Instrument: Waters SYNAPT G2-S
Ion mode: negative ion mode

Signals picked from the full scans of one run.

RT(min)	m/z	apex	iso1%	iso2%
13.93	425.348	7.8e2	-	-
13.93	726.431	4.7e2	-	-
13.93	499.341	4.3e2	-	-
13.98	737.542	2.0e3	50	-
13.98	772.430	1.2e3	-	-
13.98	737.505	4.8e2	60	-
13.98	789.553	4.7e2	-	-
13.98	821.568	4.2e2	-	-
13.98	585.331	3.8e2	-	-
14.06	653.458	6.5e2	-	-
14.06	565.488	4.9e2	-	-
14.06	397.356	4.6e2	-	-
14.06	639.444	4.1e2	63	-
14.06	616.315	4.0e2	-	-
14.06	374.897	4.0e2	-	-
14.06	467.428	3.9e2	-	-
14.06	429.269	3.7e2	-	-
14.11	637.550	5.8e3	43	-
14.11	639.408	1.4e3	40	21
14.11	627.522	1.3e3	-	-
14.11	654.532	5.7e2	-	-
14.11	763.552	4.7e2	-	-
14.11	423.406	4.7e2	-	-
14.11	764.548	4.2e2	-	-
14.11	685.382	3.6e2	-	-
14.11	160.984	3.6e2	-	-
14.16	640.411	5.4e2	52	-
14.21	723.528	1.8e3	-	-
14.21	740.589	1.4e3	44	-
14.21	667.473	1.3e3	45	-
14.21	599.492	7.5e2	35	-
14.21	730.561	7.0e2	65	-
14.21	684.567	5.4e2	-	-
14.21	180.121	5.0e2	-	-
14.21	344.955	3.8e2	-	-
14.26	681.486	1.6e3	50	-
14.26	640.585	1.5e3	50	-
14.26	714.574	1.3e3	52	-
14.26	481.405	7.9e2	-	-
14.26	682.558	6.7e2	-	-
14.26	782.555	5.3e2	-	-
14.26	381.363	5.2e2	-	-
14.26	517.364	4.8e2	-	-
14.26	239.068	4.3e2	-	-
14.26	218.988	3.8e2	-	-
14.26	115.000	3.8e2	-	-
14.31	840.502	7.0e2	-	-
14.31	457.298	6.3e2	-	-
14.31	571.466	3.9e2	-	-
14.36	693.488	6.1e2	45	-
14.36	672.529	4.4e2	-	-
14.36	753.492	4.4e2	-	-
14.36	529.400	4.3e2	-	-
14.36	822.571	4.0e2	-	-
14.36	759.574	3.7e2	-	-
14.41	609.521	3.4e3	45	-
14.41	581.493	1.4e3	40	-
14.41	654.562	5.9e2	-	-
14.41	239.132	5.0e2	-	-
14.41	384.926	4.9e2	-	-
14.41	269.139	4.1e2	-	-
14.41	467.262	3.6e2	-	-
14.47	754.602	3.3e3	53	-
14.47	744.575	1.5e3	60	39
14.47	572.400	1.4e3	41	-
14.47	698.581	1.1e3	-	-
14.47	696.503	1.1e3	-	-
14.47	666.562	1.1e3	-	-
14.47	822.580	8.5e2	-	-
14.47	682.553	4.7e2	-	-
14.47	656.539	4.3e2	-	-
14.47	295.175	4.1e2	-	-
14.47	711.519	4.0e2	-	-
14.54	728.587	2.8e3	42	-
14.54	765.566	1.5e3	67	-
14.54	718.559	1.1e3	45	-
14.54	696.568	1.0e3	-	-
14.54	796.566	9.6e2	44	-
14.54	789.555	5.5e2	-	-
14.54	706.502	4.0e2	-	-
14.59	395.377	5.1e2	-	-
14.59	686.542	4.0e2	-	-
14.59	760.565	4.0e2	-	-
14.65	691.490	1.3e3	53	-
14.65	841.504	4.4e2	-	-
14.70	668.575	1.2e3	48	-
14.70	705.498	7.5e2	-	-
14.70	477.446	7.0e2	-	-
14.70	601.492	4.8e2	-	-
14.70	658.546	4.6e2	-	-
14.70	817.579	4.5e2	-	-
14.70	226.969	3.8e2	-	-
14.75	712.596	2.5e3	45	-
14.75	768.616	1.8e3	48	-
14.75	751.555	1.1e3	45	30
14.75	760.587	4.3e2	-	-
14.75	730.571	4.2e2	-	-
14.75	942.571	3.6e2	-	-
14.80	710.580	2.6e3	49	-
14.80	742.600	2.1e3	55	-
